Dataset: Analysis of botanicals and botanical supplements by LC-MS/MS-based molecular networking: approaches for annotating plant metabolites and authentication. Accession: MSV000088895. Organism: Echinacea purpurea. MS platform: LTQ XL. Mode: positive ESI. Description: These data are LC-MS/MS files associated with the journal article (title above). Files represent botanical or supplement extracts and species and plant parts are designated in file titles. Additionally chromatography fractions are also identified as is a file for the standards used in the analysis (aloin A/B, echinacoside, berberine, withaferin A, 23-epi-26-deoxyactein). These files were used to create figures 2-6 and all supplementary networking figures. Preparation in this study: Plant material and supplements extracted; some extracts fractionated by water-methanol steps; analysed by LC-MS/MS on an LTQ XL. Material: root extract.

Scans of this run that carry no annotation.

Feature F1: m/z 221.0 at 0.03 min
{"moz": [72.9,132.7,147.0,164.9,175.1,176.9,179.0,185.3,193.0,203.1,205.0,206.1,207.0,221.0], "rel": [1000,29,35,81,35,34,40,21,92,94,896,137,24,90]}

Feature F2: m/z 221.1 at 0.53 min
{"moz": [72.9,122.8,133.1,161.0,165.0,174.9,178.1,179.0,193.1,203.1,205.0,206.1,207.0,221.1], "rel": [1000,35,25,59,59,51,27,50,47,83,849,155,32,145]}

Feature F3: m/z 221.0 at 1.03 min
{"moz": [72.9,121.1,122.9,136.9,151.1,161.0,163.0,164.9,175.0,179.1,193.1,203.1,204.1,205.0,206.1,207.1,221.1], "rel": [1000,40,30,45,28,40,43,41,49,90,111,220,73,774,223,49,95]}

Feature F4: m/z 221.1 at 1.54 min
{"moz": [72.9,95.0,132.9,136.8,161.0,164.8,175.1,179.1,192.2,193.1,203.0,205.0,206.0,207.1,221.1], "rel": [1000,21,33,24,42,31,49,51,48,119,77,723,173,89,82]}

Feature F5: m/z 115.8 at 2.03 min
{"moz": [69.0,70.8,72.9,73.8,86.8,90.9,95.1,97.7,100.7,103.7,107.0,115.7], "rel": [58,309,171,58,192,103,686,1000,53,57,103,354]}

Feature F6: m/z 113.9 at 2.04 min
{"moz": [70.9,71.6,72.9,93.3,95.9,99.0,113.8], "rel": [57,32,164,136,45,128,1000]}

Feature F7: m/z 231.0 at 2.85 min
{"moz": [129.0,138.9,141.0,157.0,174.9,185.1,190.0,203.0,213.0], "rel": [35,26,131,22,207,1000,41,148,44]}

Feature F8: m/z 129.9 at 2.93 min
{"moz": [88.8,108.8,109.6,111.9], "rel": [140,120,219,1000]}

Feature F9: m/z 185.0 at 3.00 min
{"moz": [80.7,82.9,96.9,107.0,118.9,120.9,124.0,124.9,126.8,130.9,138.9,140.9,142.0,143.1,143.8,149.0,157.0,158.1,164.5,167.0,170.1,173.0,185.0], "rel": [46,74,68,93,65,775,52,39,191,45,1000,156,20,98,261,165,291,104,98,704,38,21,198]}

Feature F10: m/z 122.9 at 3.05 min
{"moz": [66.9,78.8,80.9,81.9,93.0,94.8,101.3,102.6,105.0,122.8], "rel": [23,26,177,1000,28,108,27,30,41,632]}

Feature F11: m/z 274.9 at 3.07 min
{"moz": [122.8,190.8,206.7], "rel": [297,1000,635]}

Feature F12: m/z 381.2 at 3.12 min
{"moz": [196.7,201.0,219.0,226.8,242.9,245.0,258.8,275.1,279.4,283.3,297.0,305.0,312.7,315.4,317.2,322.3,323.2,334.9,337.1,363.0], "rel": [121,1000,657,61,156,373,25,58,33,60,48,35,345,35,115,25,73,139,192,100]}

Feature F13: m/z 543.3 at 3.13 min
{"moz": [290.8,363.1,381.1,458.8,475.0], "rel": [36,365,1000,306,21]}

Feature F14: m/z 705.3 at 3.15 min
{"moz": [363.1,381.2,525.1,543.1], "rel": [128,78,637,1000]}

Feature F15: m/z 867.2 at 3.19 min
{"moz": [363.1,381.2,525.2,543.2,687.3,705.2], "rel": [55,21,391,240,874,1000]}

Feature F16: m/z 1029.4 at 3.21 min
{"moz": [363.1,525.2,543.2,687.2,705.2,849.2,867.4], "rel": [26,256,102,479,348,1000,996]}

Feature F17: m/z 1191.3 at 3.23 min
{"moz": [525.1,543.3,687.3,705.3,849.2,867.4,1011.3,1029.4], "rel": [161,57,380,182,479,356,949,1000]}

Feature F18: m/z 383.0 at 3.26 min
{"moz": [124.0,135.7,171.8,199.0,200.8,202.0,202.9,217.1,219.0,220.2,221.0,242.1,243.3,244.0,245.2,250.8,253.4,266.0,267.2,292.8,293.5,308.0,313.0,319.1,324.9,327.3,335.1,337.1,339.2,347.4,351.1,351.9,353.1,362.5,364.3,365.1], "rel": [43,107,39,53,652,435,897,89,1000,965,963,51,169,323,80,154,39,114,51,214,121,97,46,653,106,136,65,145,94,90,94,141,97,239,210,441]}

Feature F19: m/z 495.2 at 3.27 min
{"moz": [243.1,280.3,310.2,317.0,333.3,343.0,349.2,358.0,361.2,375.2,378.3,396.9,406.7,409.4,421.2,425.3,433.2,435.2,452.3,453.3,459.5,462.2,475.1,476.2,477.3,495.1], "rel": [24,23,74,39,141,28,167,20,21,27,92,28,33,50,21,51,1000,224,22,30,21,25,65,41,261,21]}

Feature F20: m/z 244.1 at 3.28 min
{"moz": [83.3,84.0,95.9,97.7,108.0,136.0,138.0,147.9,153.9,156.0,165.9,172.0,184.1,198.0,202.1,208.0,226.0,227.1,244.0], "rel": [26,70,126,32,22,311,138,122,337,499,472,1000,117,23,21,106,756,38,400]}

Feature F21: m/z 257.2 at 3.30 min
{"moz": [83.9,111.9,112.9,113.9,114.9,131.0,139.9,143.1,154.3,156.0,173.0,183.1,197.1,198.1,199.1,211.1,213.2,215.0,216.0,239.1,240.1], "rel": [27,29,449,281,101,259,699,30,23,925,889,24,279,22,31,39,24,1000,23,188,834]}

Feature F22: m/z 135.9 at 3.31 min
{"moz": [79.8,90.0,90.9,93.0,93.9,104.1,106.9,108.0,115.9,118.1,118.9,120.1,126.4,135.9], "rel": [53,34,55,135,15,19,282,340,82,133,680,19,47,1000]}

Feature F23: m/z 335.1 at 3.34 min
{"moz": [172.9,184.9,203.0,261.1,273.0,275.2,287.0,289.2,317.2], "rel": [1000,93,156,41,102,74,37,436,131]}

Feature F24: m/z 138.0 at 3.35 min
{"moz": [68.9,77.9,81.1,81.8,92.9,93.9,94.8,95.9,96.8,105.9,110.0,117.0,119.9,121.0,122.9,137.9], "rel": [22,18,48,111,13,24,12,399,461,88,344,75,69,306,9,1000]}

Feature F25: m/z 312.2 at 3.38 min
{"moz": [114.8,133.0,144.9,162.7,179.9,187.1,222.1,225.0,229.9,237.3,250.2,252.0,253.0,256.3,258.7,264.1,266.1,267.1,271.0,276.0,280.1,281.0,284.1,294.3,294.9,297.4,298.2], "rel": [22,282,41,302,39,21,38,43,33,25,23,31,34,24,110,36,41,39,70,86,90,47,75,712,1000,37,20]}

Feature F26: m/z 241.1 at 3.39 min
{"moz": [83.9,113.0,113.9,114.9,128.0,131.0,143.9,156.1,168.2,173.0,181.0,195.0,196.1,199.1,213.1,223.1,224.1,241.2], "rel": [35,282,99,58,85,155,69,964,33,1000,23,24,375,226,41,156,36,67]}

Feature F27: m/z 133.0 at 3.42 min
{"moz": [52.8,70.9,85.0,85.9,86.9,88.9,90.8,102.9,104.9,114.8,115.9,133.0], "rel": [70,454,36,80,739,584,90,38,325,1000,46,156]}

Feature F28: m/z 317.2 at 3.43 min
{"moz": [154.9,162.9,185.0,197.1,198.1,211.0,224.1,225.0,231.2,253.1,254.3,256.1,257.2,271.0,273.1,274.4,281.2,285.2,287.1,289.2,299.2,302.0,317.2], "rel": [31,57,257,99,22,37,98,401,25,23,21,1000,39,86,20,25,21,115,59,25,512,86,90]}

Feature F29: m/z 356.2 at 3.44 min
{"moz": [135.9,148.0,154.0,156.0,166.0,184.1,208.1,226.0,244.1,266.0,267.3,268.1,278.2,284.1,338.1,339.3,356.2], "rel": [94,45,69,107,55,21,204,1000,288,103,42,47,24,234,522,24,149]}

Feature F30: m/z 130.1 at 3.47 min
{"moz": [56.9,70.0,71.9,73.9,83.9,88.1,89.0,95.2,97.7,101.8,109.0,112.0,130.0], "rel": [24,39,44,342,1000,225,754,25,45,37,43,118,967]}

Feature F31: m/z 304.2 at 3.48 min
{"moz": [106.9,109.0,133.0,136.0,151.0,163.0,163.8,167.2,169.0,176.1,187.9,214.0,233.1,242.0,243.1,244.2,246.2,257.3,258.2,268.1,276.2,286.1], "rel": [26,27,30,845,117,34,20,24,500,40,44,23,22,121,132,29,98,22,25,31,31,1000]}

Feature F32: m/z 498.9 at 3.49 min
{"moz": [146.0,163.0,184.0,188.6,233.0,242.2,283.3,301.1,308.1,317.2,318.1,319.1,320.0,321.2,335.1,336.3,337.2,339.2,348.1,365.2,366.4,367.1,435.6,437.3,438.5,440.9,445.4,453.4,455.2,462.3,463.2,466.2,467.3,480.2,481.2,493.1], "rel": [340,124,46,52,45,46,82,103,854,114,228,258,40,193,45,242,833,42,58,63,199,187,39,102,87,58,61,86,343,44,100,41,68,326,1000,49]}

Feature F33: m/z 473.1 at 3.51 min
{"moz": [177.1,199.1,203.0,221.3,225.1,245.1,249.2,275.1,293.2,308.8,309.7,311.2,335.2,337.3,341.1,356.3,385.1,411.2,412.0,413.3,427.2,429.1,437.1,441.2,450.8,454.7,455.3], "rel": [36,22,48,55,28,20,29,65,43,22,21,336,564,57,1000,49,26,75,20,30,31,253,41,74,46,23,261]}

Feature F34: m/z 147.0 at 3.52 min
{"moz": [86.8,90.8,101.0,102.8,104.9,105.8,119.0,126.3,128.9,129.9,147.0], "rel": [24,123,27,52,184,533,1000,34,272,423,335]}

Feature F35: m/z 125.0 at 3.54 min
{"moz": [54.9,56.9,66.9,68.9,78.9,80.9,82.9,92.8,96.9,107.0,111.1,124.9], "rel": [53,33,30,53,50,67,156,43,1000,551,41,359]}

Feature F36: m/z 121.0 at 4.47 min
{"moz": [78.8,90.8,92.9,102.9,105.0,120.9], "rel": [67,51,1000,137,48,682]}

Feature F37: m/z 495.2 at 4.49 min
{"moz": [199.9,298.2,301.4,305.0,315.1,319.0,329.0,333.1,335.3,338.3,347.1,349.2,351.9,363.1,364.9,375.3,377.0,384.0,390.1,404.9,425.0,428.4,433.2,435.2,436.6,437.2,441.6,449.0,452.2,457.0,477.1,478.2,485.9], "rel": [48,179,21,545,167,29,28,516,177,56,140,657,64,345,696,49,53,58,119,78,753,149,779,135,225,97,27,66,85,100,1000,98,61]}

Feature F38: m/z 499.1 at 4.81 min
{"moz": [145.9,160.1,212.1,308.1,318.9,337.0,379.1,439.1,455.0,463.2,470.9,481.1,490.0], "rel": [245,22,30,1000,169,859,27,40,27,99,30,749,23]}

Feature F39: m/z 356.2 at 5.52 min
{"moz": [135.9,148.0,154.0,156.0,166.0,184.1,197.2,208.0,208.9,226.1,227.1,244.0,266.0,266.9,268.0,284.1,286.0,338.1,339.2,340.1,356.2], "rel": [89,62,89,32,39,23,24,219,31,1000,25,235,54,153,335,251,25,651,45,38,212]}

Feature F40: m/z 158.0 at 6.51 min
{"moz": [56.9,71.8,73.8,83.9,84.8,101.9,116.9,134.5,139.9,158.0], "rel": [146,86,1000,345,387,83,27,27,524,71]}
